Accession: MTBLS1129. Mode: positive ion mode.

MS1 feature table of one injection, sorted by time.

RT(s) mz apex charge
194 840.947 3.2e3 2
195 199.188 3.8e3 -
195 450.681 3.2e3 2
195 645.595 1.1e4 2
195 633.334 9.5e3 2
195 645.342 7.4e3 2
195 860.120 5.0e3 3
195 626.835 4.4e3 -
195 450.039 3.8e3 -
195 174.130 3.7e3 -
195 605.854 3.6e3 2
196 622.347 2.3e4 2
196 641.324 8.6e3 2
196 339.046 5.9e3 -
196 232.169 5.3e3 -
196 695.958 4.7e3 -
196 696.161 4.2e3 -
196 259.199 1.0e4 1
196 427.883 6.5e3 3
196 695.761 5.2e3 -
196 652.318 3.1e3 -
196 696.366 3.3e3 -
196 666.344 8.6e3 2
196 718.026 6.5e3 3
196 567.293 4.3e3 2
197 256.168 4.5e3 -
197 783.423 4.0e3 2
197 203.063 7.3e3 -
197 783.676 3.6e3 -
197 627.345 3.5e3 -
197 631.338 3.3e3 -
198 315.076 4.4e3 -
198 557.304 5.0e3 3
198 471.942 3.6e3 3
199 741.703 4.0e3 3
199 285.131 1.5e4 -
199 666.852 7.8e3 1
199 857.369 1.6e4 -
199 906.009 1.1e4 -
199 369.146 3.4e3 -
200 845.966 2.6e4 -
200 714.644 1.7e4 -
200 830.590 1.7e4 -
200 766.857 1.7e4 -
200 857.572 1.5e4 -
200 712.082 1.4e4 -
200 939.738 1.2e4 3
200 846.368 1.1e4 -
200 952.631 1.0e4 -
200 247.083 9.8e3 -
200 659.827 8.2e3 -
200 906.186 8.1e3 -
200 591.643 8.0e3 3
200 714.979 7.8e3 -
200 996.505 7.7e3 -
200 767.005 7.3e3 -
200 664.609 6.9e3 -
200 952.852 6.7e3 -
200 996.610 6.3e3 -
200 712.367 5.2e3 -
200 659.982 5.1e3 -
200 651.358 4.9e3 -
200 952.967 4.8e3 -
200 772.691 4.6e3 -
200 604.625 4.5e3 -
200 906.374 3.7e3 -
200 743.391 3.2e3 3
200 779.614 1.9e4 -
200 766.778 1.7e4 -
200 705.474 1.5e4 -
200 714.810 1.4e4 -
200 779.796 1.3e4 -
200 769.612 1.1e4 -
200 952.519 1.1e4 -
200 830.758 1.0e4 -
200 952.408 8.0e3 3
200 846.468 7.1e3 -
200 857.770 6.4e3 -
200 830.925 5.8e3 -
200 767.091 5.7e3 -
200 361.139 4.3e3 -
200 849.960 3.6e3 -
200 623.196 3.2e3 -
200 861.269 3.1e3 -
200 846.067 2.9e4 -
200 846.266 2.0e4 -
200 651.054 1.7e4 -
200 714.731 1.7e4 -
200 939.849 1.6e4 -
200 651.208 1.1e4 -
200 714.896 1.1e4 -
200 712.224 8.9e3 -
200 272.936 7.8e3 -
200 939.626 7.6e3 3
200 996.712 4.9e3 -
200 689.014 4.8e3 3
200 849.759 4.5e3 -
200 846.570 4.4e3 -
200 857.873 4.3e3 -
200 623.136 3.5e3 -
200 848.170 3.1e3 -
201 857.470 1.5e4 -
201 940.181 1.0e4 -
201 906.462 3.2e3 -
201 240.150 1.3e4 1
201 370.509 4.5e3 3
201 555.255 4.1e3 2
201 690.617 3.4e3 3
202 940.067 1.2e4 -
202 703.270 3.6e3 3
202 942.396 5.5e3 2
203 998.687 4.8e3 -
203 697.337 4.1e3 3
203 694.411 3.2e3 2
204 830.354 6.0e3 -
204 998.873 3.7e3 -
204 830.842 3.2e3 -
204 933.237 1.2e4 -
204 991.563 9.6e3 -
204 933.352 5.8e3 -
204 881.560 4.7e3 -
204 766.858 3.5e3 -
205 991.188 2.0e4 -
205 991.437 1.6e4 -
205 922.503 3.6e3 -
205 991.125 1.7e4 -
205 654.342 4.3e3 -
205 389.138 3.2e3 -
206 388.192 1.9e4 2
206 203.063 7.5e3 -
206 654.143 4.8e3 -
206 933.473 3.8e3 -
206 654.543 3.1e3 -
206 842.599 5.4e3 -
206 842.801 4.3e3 -
206 842.396 4.2e3 -
207 401.152 1.9e4 1
207 638.356 3.2e3 -
208 835.001 6.8e3 -
208 723.868 6.1e3 -
208 775.646 5.3e3 -
208 592.249 3.9e3 2
209 835.148 6.1e3 -
209 573.279 5.2e3 2
209 351.167 3.6e3 -
209 304.251 1.0e4 -
209 775.573 5.8e3 -
209 304.246 8.3e3 1
209 229.142 5.6e3 -
210 331.204 8.3e3 1
211 98.984 4.5e3 -
211 280.097 4.9e3 -
211 239.966 9.5e3 -
211 185.022 6.3e3 -
212 177.953 3.2e3 -
212 193.130 6.8e3 -
212 622.921 3.3e3 -
213 679.356 5.0e3 2
213 543.775 5.7e3 2
213 282.907 3.8e3 -
213 678.568 8.2e3 -
213 724.698 5.8e3 3
213 544.029 5.3e3 -
213 719.378 4.1e3 3
214 678.770 8.3e3 -
214 847.961 8.3e3 2
214 848.211 7.9e3 -
214 678.972 6.7e3 -
214 847.715 4.2e3 1
214 648.766 4.7e3 2
214 779.735 1.6e4 3
214 594.289 4.6e3 2
214 594.539 4.6e3 -
214 236.999 3.2e3 -
214 594.545 4.2e3 2
214 381.122 3.7e3 -
214 792.048 3.2e3 3
216 640.983 5.2e3 3
216 563.810 3.5e3 2
216 613.343 2.7e4 2
216 725.844 1.2e4 2
216 733.831 1.0e4 2
216 717.861 9.3e3 2
216 489.555 6.9e3 3
216 736.835 5.9e3 2
216 471.581 5.0e3 3
216 236.168 4.9e3 -
216 998.498 4.2e3 -
216 584.567 3.3e3 -
217 633.846 7.3e3 2
217 607.303 3.2e3 2
217 217.107 4.8e3 -
217 703.573 4.6e3 1
217 607.550 4.4e3 -
217 149.059 1.6e4 -
217 430.331 1.4e4 1
217 295.049 4.6e3 -
217 199.131 4.6e3 -
218 655.813 9.0e3 2
218 525.252 6.3e3 -
